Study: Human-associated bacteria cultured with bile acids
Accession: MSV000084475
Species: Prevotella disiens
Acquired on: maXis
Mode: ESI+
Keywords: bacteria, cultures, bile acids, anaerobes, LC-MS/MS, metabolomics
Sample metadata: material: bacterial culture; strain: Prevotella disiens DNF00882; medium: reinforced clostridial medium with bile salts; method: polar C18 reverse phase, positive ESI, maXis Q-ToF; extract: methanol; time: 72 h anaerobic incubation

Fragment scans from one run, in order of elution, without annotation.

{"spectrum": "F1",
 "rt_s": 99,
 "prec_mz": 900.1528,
 "peaks": [[116.0703, 30], [117.0734, 3], [136.0751, 21], [147.0477, 2], [158.0265, 2], [262.1074, 5], [279.0476, 4], [279.1347, 100], [280.1371, 19], [281.1369, 2], [622.0259, 1]]}

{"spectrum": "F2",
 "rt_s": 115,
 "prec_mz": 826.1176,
 "peaks": [[146.0615, 2], [159.0893, 1], [188.0704, 31], [189.0765, 6], [205.0983, 12], [206.1024, 3], [272.1213, 1], [540.0161, 1], [621.9501, 2], [622.0287, 100], [623.0341, 16]]}

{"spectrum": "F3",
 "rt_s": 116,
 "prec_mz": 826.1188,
 "peaks": [[146.0585, 3], [159.0921, 2], [188.0708, 34], [189.0752, 5], [205.0976, 15], [206.1001, 2], [477.9851, 1], [540.0155, 2], [622.0284, 100], [623.0317, 17], [624.0374, 3]]}

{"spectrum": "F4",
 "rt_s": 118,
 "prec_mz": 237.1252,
 "peaks": [[88.9531, 3], [95.0618, 3], [107.0490, 7], [110.0730, 12], [120.0807, 100], [121.0866, 12], [128.0687, 3], [129.1011, 8], [131.0502, 4], [132.9045, 3], [135.0482, 3], [146.0589, 3], [150.9770, 4], [151.0557, 3], [160.0546, 3], [161.0674, 3], [164.1229, 3], [166.0830, 12], [173.0622, 3], [192.1058, 3], [211.1555, 3], [216.0386, 5]]}

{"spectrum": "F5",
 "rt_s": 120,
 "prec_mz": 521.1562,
 "peaks": [[100.0220, 13], [102.0569, 14], [130.0484, 19], [146.0281, 100], [148.0220, 12], [148.0601, 31], [164.1057, 19], [188.0702, 42], [195.0773, 16], [195.1268, 13], [217.0643, 57], [218.0667, 15], [230.1406, 38], [241.0806, 27], [244.1311, 22], [245.0591, 57], [259.0915, 19], [298.1425, 12], [374.1088, 13], [465.2372, 13], [466.2338, 12], [483.2420, 19]]}

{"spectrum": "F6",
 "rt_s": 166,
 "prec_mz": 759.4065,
 "peaks": [[171.0778, 20], [199.1081, 20], [217.1339, 18], [227.1053, 31], [242.1470, 16], [244.1278, 9], [247.1297, 8], [263.1390, 24], [268.1650, 11], [270.1444, 26], [320.1633, 24], [327.1666, 17], [344.1832, 100], [345.1866, 21], [412.2551, 8], [427.2567, 22], [588.3028, 33], [589.2990, 73], [590.2990, 24], [756.3914, 24], [757.3923, 11], [759.4053, 12]]}

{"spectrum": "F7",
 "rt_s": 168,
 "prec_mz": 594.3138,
 "peaks": [[86.0962, 4], [101.0705, 5], [120.0800, 7], [148.0625, 3], [209.0938, 6], [229.1555, 3], [245.1137, 100], [246.1164, 11], [279.1713, 5], [307.1664, 7], [308.1699, 4], [314.1879, 3], [315.1926, 3], [342.1799, 14], [343.1811, 5], [455.2671, 14], [456.2686, 4], [472.2909, 4], [473.3011, 3], [555.3297, 4], [583.3220, 24], [584.3216, 9]]}

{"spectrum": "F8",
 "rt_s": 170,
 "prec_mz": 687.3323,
 "peaks": [[86.0973, 7], [120.0818, 5], [167.0811, 6], [183.1503, 6], [185.0932, 4], [212.1028, 19], [217.0847, 19], [218.0863, 4], [229.1552, 100], [230.1600, 12], [288.1189, 7], [309.1488, 4], [343.1998, 4], [350.1378, 4], [428.2177, 4], [440.2500, 28], [441.2517, 6], [516.2085, 5], [534.2231, 13], [535.2261, 4], [619.2748, 5], [647.3031, 7]]}

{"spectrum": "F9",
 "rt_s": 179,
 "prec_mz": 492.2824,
 "peaks": [[86.0949, 56], [120.0823, 29], [136.0748, 15], [169.1306, 16], [197.1307, 48], [198.1315, 29], [199.1791, 35], [212.1076, 18], [229.1241, 15], [229.1553, 100], [230.1118, 16], [230.1584, 51], [233.1627, 31], [244.1316, 16], [261.1603, 16], [263.1380, 59], [264.1445, 16], [268.1963, 13], [296.1948, 22], [298.1782, 13], [360.1870, 52], [409.2065, 20]]}

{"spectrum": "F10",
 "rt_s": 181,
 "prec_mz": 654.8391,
 "peaks": [[198.1120, 66], [216.1232, 50], [234.1320, 17], [249.1633, 45], [251.1725, 16], [263.1413, 20], [277.1549, 23], [279.1709, 47], [297.1803, 62], [307.1629, 27], [315.1943, 22], [325.1736, 41], [360.1939, 100], [361.1927, 17], [426.2220, 23], [474.7445, 75], [475.2451, 33], [612.8196, 28], [613.3231, 20], [613.8219, 17], [627.8207, 26], [628.3198, 21]]}

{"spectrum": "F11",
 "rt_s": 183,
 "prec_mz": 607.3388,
 "peaks": [[120.0795, 9], [137.0807, 7], [183.1523, 9], [185.1644, 22], [200.1468, 8], [211.1442, 8], [213.1589, 24], [217.1308, 20], [227.1033, 9], [229.1581, 10], [230.1145, 100], [231.1170, 15], [245.1338, 12], [252.1334, 16], [337.2246, 21], [340.1505, 8], [365.2179, 25], [380.2003, 7], [396.1967, 7], [561.7211, 7], [577.3796, 9], [594.3203, 9]]}

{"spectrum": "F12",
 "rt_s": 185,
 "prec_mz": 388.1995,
 "peaks": [[102.0527, 12], [120.0816, 73], [166.0841, 21], [171.1492, 100], [177.1049, 14], [197.1309, 14], [199.1446, 21], [297.1452, 41], [298.1375, 12], [306.1415, 17], [307.1497, 12], [320.1447, 20], [345.6724, 19], [346.6727, 22], [359.6656, 15], [361.6682, 30], [368.6731, 30], [369.1712, 36], [369.6774, 13], [375.6632, 18], [384.6584, 19], [385.1699, 24]]}

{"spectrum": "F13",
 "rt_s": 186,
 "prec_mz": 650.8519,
 "peaks": [[120.0796, 5], [173.1300, 18], [201.1259, 23], [202.1239, 8], [211.1435, 8], [226.1173, 6], [230.1142, 100], [231.1168, 13], [245.1268, 12], [300.1940, 10], [337.2272, 22], [365.2159, 20], [397.2439, 6], [427.2613, 6], [440.2718, 6], [577.2885, 6], [581.3403, 9], [594.3279, 11], [595.3323, 11], [609.3383, 14], [610.3436, 11], [622.0394, 7]]}

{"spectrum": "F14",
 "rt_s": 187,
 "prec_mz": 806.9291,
 "peaks": [[86.0963, 13], [209.0943, 7], [245.1129, 100], [246.1161, 21], [355.1616, 10], [356.1437, 7], [373.1683, 11], [391.1731, 5], [442.7411, 6], [455.2722, 10], [456.2681, 5], [472.2966, 6], [489.2192, 7], [583.3235, 35], [584.3284, 15], [585.3177, 5], [744.8104, 7], [750.4046, 7], [768.4177, 6], [769.4193, 6], [786.4195, 13], [788.4323, 6]]}

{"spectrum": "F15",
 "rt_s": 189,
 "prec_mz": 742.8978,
 "peaks": [[79.0566, 10], [86.0997, 10], [120.0773, 9], [155.0826, 8], [209.0844, 8], [230.1115, 13], [235.1090, 11], [245.1146, 100], [396.1774, 8], [426.7399, 8], [427.2636, 10], [493.9065, 8], [509.8911, 10], [559.2995, 8], [583.2150, 8], [583.3223, 41], [584.3221, 20], [622.0342, 9], [626.4041, 8], [658.3571, 11], [660.3405, 8], [737.4205, 8]]}

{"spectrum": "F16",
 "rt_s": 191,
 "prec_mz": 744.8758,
 "peaks": [[86.0955, 15], [120.0803, 13], [155.0786, 13], [197.1280, 12], [227.1072, 12], [229.1556, 16], [245.1157, 70], [506.2720, 12], [553.3140, 16], [583.3201, 16], [622.0284, 23], [630.3129, 16], [630.8293, 14], [658.3762, 12], [671.8408, 13], [713.8984, 15], [723.3631, 16], [727.3458, 13], [736.8727, 24], [738.8845, 13], [743.3740, 17], [744.8804, 100]]}

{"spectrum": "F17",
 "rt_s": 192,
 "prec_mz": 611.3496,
 "peaks": [[86.0977, 18], [120.0803, 4], [148.0586, 4], [169.1313, 5], [197.1294, 13], [227.1056, 7], [242.1462, 4], [245.1134, 100], [246.1188, 10], [296.1973, 20], [297.2021, 5], [342.1815, 7], [367.2780, 4], [395.2702, 13], [407.2431, 4], [427.2712, 8], [455.2668, 15], [472.2874, 6], [486.2787, 6], [492.3230, 8], [555.3270, 8], [583.3232, 15]]}

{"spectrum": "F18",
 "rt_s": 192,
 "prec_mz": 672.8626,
 "peaks": [[86.0961, 6], [120.0854, 3], [169.1362, 4], [171.1131, 5], [171.1469, 4], [195.1144, 4], [199.1067, 6], [199.1442, 5], [245.1165, 7], [279.1710, 8], [296.1984, 4], [298.1736, 10], [360.1953, 7], [376.2224, 14], [397.2469, 8], [425.2135, 3], [468.3156, 3], [473.2756, 100], [474.2796, 26], [475.2830, 8], [496.3091, 4], [500.2888, 3]]}

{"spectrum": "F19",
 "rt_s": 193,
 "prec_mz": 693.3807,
 "peaks": [[86.0969, 8], [199.1087, 17], [209.0895, 9], [227.1041, 50], [228.1046, 7], [229.1161, 15], [245.1237, 7], [247.1246, 9], [279.1689, 8], [342.1853, 11], [344.1813, 100], [345.1855, 17], [381.1604, 7], [406.2312, 8], [424.2453, 8], [427.2759, 8], [439.7543, 8], [455.2687, 34], [456.2648, 6], [486.2630, 6], [583.3228, 60], [584.3226, 13]]}

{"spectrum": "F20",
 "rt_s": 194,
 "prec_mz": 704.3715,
 "peaks": [[86.0968, 23], [136.0777, 16], [211.1442, 25], [216.1199, 20], [227.1776, 15], [284.1605, 14], [297.1831, 27], [298.1828, 19], [307.1673, 14], [325.1755, 29], [327.2458, 16], [345.1394, 14], [360.1966, 15], [406.2411, 23], [428.2069, 17], [582.3079, 15], [596.3264, 15], [644.0118, 100], [645.0098, 18], [662.8475, 32], [677.8541, 16], [696.3359, 14]]}

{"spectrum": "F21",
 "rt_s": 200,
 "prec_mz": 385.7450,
 "peaks": [[86.0985, 37], [120.0806, 100], [126.0603, 11], [132.1052, 22], [148.0804, 11], [169.1325, 21], [171.1496, 31], [188.9198, 7], [197.1295, 21], [199.1440, 39], [217.1310, 13], [245.1224, 7], [255.0928, 7], [271.0827, 10], [275.9683, 7], [294.1782, 12], [297.2083, 24], [301.9933, 9], [317.1203, 7], [324.1928, 15], [342.1806, 15], [379.1583, 8]]}

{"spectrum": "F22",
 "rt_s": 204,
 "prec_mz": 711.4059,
 "peaks": [[86.0970, 8], [197.1314, 5], [199.1077, 17], [227.1044, 35], [228.1079, 5], [229.1182, 7], [247.1269, 6], [298.1758, 10], [326.1736, 10], [344.1822, 100], [345.1827, 17], [346.1845, 8], [397.2424, 17], [398.2467, 4], [455.2596, 13], [472.2888, 4], [496.3127, 36], [555.3301, 5], [583.3240, 38], [584.3275, 10], [593.3618, 4], [682.3798, 4]]}

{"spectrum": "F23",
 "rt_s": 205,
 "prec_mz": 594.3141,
 "peaks": [[101.0760, 10], [114.0890, 10], [241.1564, 8], [245.1148, 100], [246.1188, 8], [315.1931, 6], [339.1570, 6], [342.1775, 16], [343.1854, 6], [349.2152, 5], [355.1696, 7], [362.9167, 6], [453.2114, 6], [454.8844, 5], [455.2647, 19], [472.2989, 9], [488.4334, 6], [520.7067, 5], [555.3242, 6], [579.3159, 6], [583.3212, 33], [584.3235, 18]]}

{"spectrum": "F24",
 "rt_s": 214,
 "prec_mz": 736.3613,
 "peaks": [[120.0810, 27], [169.1394, 9], [283.1185, 11], [311.1541, 9], [351.1596, 10], [376.1400, 14], [492.2074, 9], [508.2880, 14], [523.2466, 9], [524.1263, 9], [565.9411, 10], [594.8061, 11], [607.2291, 10], [617.3023, 10], [644.0099, 21], [644.2613, 10], [652.2640, 12], [671.8471, 12], [677.8370, 11], [717.8430, 9], [733.3541, 12], [736.3628, 100]]}

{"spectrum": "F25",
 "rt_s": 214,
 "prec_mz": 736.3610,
 "peaks": [[143.0840, 4], [169.1351, 6], [197.1324, 4], [245.1094, 4], [383.4606, 3], [409.2041, 3], [508.2797, 8], [532.2913, 3], [558.7853, 5], [561.7806, 4], [592.7950, 3], [614.3146, 5], [623.3222, 10], [630.8355, 7], [644.0032, 6], [662.8314, 4], [671.8380, 7], [672.8410, 6], [674.8569, 6], [714.3577, 6], [727.8690, 3], [736.3571, 100]]}

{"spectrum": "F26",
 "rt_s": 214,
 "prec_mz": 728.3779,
 "peaks": [[169.1315, 44], [227.1514, 11], [245.1161, 100], [292.1310, 9], [296.1994, 22], [310.1430, 25], [355.1671, 10], [381.2164, 64], [395.1533, 9], [409.2083, 89], [410.2138, 26], [425.1997, 8], [480.2796, 24], [508.2738, 100], [509.2836, 40], [541.7487, 9], [584.3324, 10], [601.3264, 10], [605.3065, 10], [607.3456, 30], [629.3252, 18], [630.3369, 20]]}

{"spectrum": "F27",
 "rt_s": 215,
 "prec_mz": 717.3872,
 "peaks": [[169.1342, 16], [197.1292, 5], [245.1141, 100], [246.1160, 11], [310.1405, 16], [342.1812, 12], [381.2144, 20], [409.2090, 47], [410.2117, 13], [455.2657, 13], [456.2725, 5], [472.2941, 7], [480.2839, 12], [486.2717, 4], [508.2769, 45], [509.2785, 16], [555.3261, 5], [583.3235, 40], [584.3253, 18], [607.3416, 17], [608.3470, 7], [682.3900, 5]]}

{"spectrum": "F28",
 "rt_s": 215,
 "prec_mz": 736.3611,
 "peaks": [[169.1321, 5], [197.1314, 3], [245.1161, 6], [310.1409, 6], [409.2116, 5], [502.2046, 3], [508.2748, 6], [536.7853, 4], [537.3002, 3], [600.3092, 7], [614.3152, 8], [630.3234, 11], [630.8281, 6], [631.3168, 4], [633.3269, 3], [644.0091, 3], [671.8346, 5], [674.8402, 6], [707.3495, 3], [714.3498, 3], [727.3568, 4], [736.3597, 100]]}

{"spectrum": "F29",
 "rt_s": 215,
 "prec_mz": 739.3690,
 "peaks": [[169.1331, 5], [245.1129, 4], [310.1423, 7], [381.2148, 5], [409.2005, 4], [410.2126, 4], [508.2720, 4], [600.8141, 7], [614.3093, 4], [614.8018, 3], [622.0345, 4], [623.8195, 4], [630.3234, 5], [631.3256, 5], [671.8357, 5], [672.3390, 4], [727.8688, 4], [736.3611, 82], [736.8593, 100], [737.3633, 44], [737.8621, 14], [739.3680, 39]]}

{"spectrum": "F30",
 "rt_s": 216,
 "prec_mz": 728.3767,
 "peaks": [[169.1346, 25], [170.1365, 6], [245.1138, 67], [246.1186, 21], [292.1280, 9], [296.1962, 14], [310.1413, 42], [381.2119, 26], [382.2144, 7], [409.2097, 100], [410.2069, 24], [425.2102, 7], [480.2822, 17], [481.2833, 12], [508.2766, 59], [509.2816, 26], [530.2546, 7], [583.3198, 7], [601.3335, 6], [607.3407, 22], [629.3351, 12], [630.3315, 7]]}
